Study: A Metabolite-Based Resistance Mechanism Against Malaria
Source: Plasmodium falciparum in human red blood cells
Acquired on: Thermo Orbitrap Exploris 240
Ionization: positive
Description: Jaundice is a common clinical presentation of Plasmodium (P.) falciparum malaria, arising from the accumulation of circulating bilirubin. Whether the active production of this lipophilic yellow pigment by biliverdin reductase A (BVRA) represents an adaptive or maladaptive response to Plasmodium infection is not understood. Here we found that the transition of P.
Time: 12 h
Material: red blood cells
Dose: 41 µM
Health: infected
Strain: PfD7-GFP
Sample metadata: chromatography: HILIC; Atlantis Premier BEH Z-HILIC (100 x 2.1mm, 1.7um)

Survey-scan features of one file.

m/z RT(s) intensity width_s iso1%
858.2809 1038 2.8e5 21 -
839.7211 1038 2.5e5 18 -
795.4203 1038 2.5e5 17 -
896.2910 1038 2.4e5 6 -
802.2081 1038 2.2e5 11 -
797.6843 1038 2.1e5 7 -
887.8211 1038 2.1e5 6 -
837.1645 1038 1.9e5 8 -
758.6009 1038 1.8e5 12 -
801.3654 1038 1.8e5 9 -
887.2310 1038 1.7e5 10 -
844.3299 1039 4.6e5 7 -
794.7357 1039 4.5e5 9 -
798.9462 1039 3.2e5 7 -
838.3317 1039 2.6e5 6 -
892.8199 1039 2.6e5 9 -
802.3125 1039 2.6e5 21 -
846.6071 1039 1.8e5 8 -
894.6993 1039 1.6e5 11 -
759.8019 1039 1.6e5 6 -
799.9967 1040 4.8e5 21 -
796.1050 1040 4.1e5 11 -
894.1723 1040 3.4e5 11 -
756.4504 1040 3.0e5 12 -
756.3501 1040 2.8e5 12 -
721.0489 1040 2.5e5 12 -
843.1092 1040 2.0e5 20 -
793.3143 1040 1.8e5 10 -
845.6614 1040 1.8e5 9 -
755.0473 1040 1.3e5 11 -
798.7905 1040 1.3e5 8 -
839.1076 1041 4.1e5 10 50
837.2740 1041 2.5e5 13 83
885.6871 1041 2.5e5 15 -
887.5251 1041 2.2e5 12 -
190.9791 1041 2.2e5 47 -
756.3997 1041 2.0e5 9 -
798.8414 1041 1.4e5 8 -
850.1136 1041 1.1e5 11 -
846.8859 1042 3.7e5 33 -
793.8922 1042 2.8e5 13 -
843.2210 1042 2.6e5 15 -
805.5825 1042 2.5e5 7 -
839.7760 1042 2.4e5 10 82
885.4649 1042 2.1e5 6 102
723.1926 1042 1.9e5 6 -
896.6431 1042 1.9e5 13 -
892.3522 1042 1.8e5 6 -
857.7698 1042 1.3e5 6 -
857.0680 1042 1.3e5 6 -
893.9366 1043 3.3e5 8 -
893.8190 1043 2.5e5 9 -
844.9967 1043 2.2e5 9 -
796.5800 1043 1.9e5 10 -
795.5248 1043 1.8e5 7 -
891.4112 1043 1.7e5 9 -
888.8767 1043 1.6e5 6 -
857.8698 1043 1.5e5 12 -
793.8398 1043 1.2e5 9 -
893.5849 1044 1.9e5 9 -
887.7619 1044 1.8e5 11 -
805.5305 1044 1.8e5 6 -
896.7019 1044 1.6e5 9 -
858.3373 1044 1.3e5 6 -
758.5002 1045 2.3e5 9 -
795.2622 1045 1.8e5 7 -
794.0501 1045 1.7e5 7 -
887.1124 1045 1.5e5 13 -
795.9464 1045 1.4e5 10 -
798.1052 1045 1.3e5 7 -
759.1521 1045 1.2e5 6 -
805.4244 1045 1.1e5 6 -
888.8199 1045 1.1e5 5 -
896.5849 1046 2.6e5 7 -
889.4687 1046 1.5e5 9 -
795.6831 1046 1.4e5 7 -
802.1557 1046 1.3e5 6 -
850.5593 1046 1.3e5 5 -
839.2214 1046 1.2e5 9 -
845.8872 1047 1.5e5 9 -
885.7438 1047 1.4e5 7 -
845.1094 1047 1.3e5 5 -
192.9760 1047 1.3e5 33 -
849.3899 1047 1.2e5 8 -
723.2408 1047 1.3e5 5 -
890.2347 1047 8.9e4 9 -
765.5043 1047 8.6e4 7 -
893.7585 1048 1.4e5 7 -
895.8781 1048 9.9e4 7 -
888.0552 1049 7.1e4 6 -
72.0807 1050 2.8e5 16 -
797.8966 1050 9.5e4 3 -
374.3010 1050 6.7e4 43 -
144.1381 1050 6.4e4 53 -
139.1228 1051 2.3e5 63 -
157.1333 1052 1.3e5 75 -
117.1385 1052 6.5e4 50 -
143.1541 1053 1.1e5 51 -
796.4723 1053 8.3e4 7 -
90.0912 1054 1.0e5 50 -
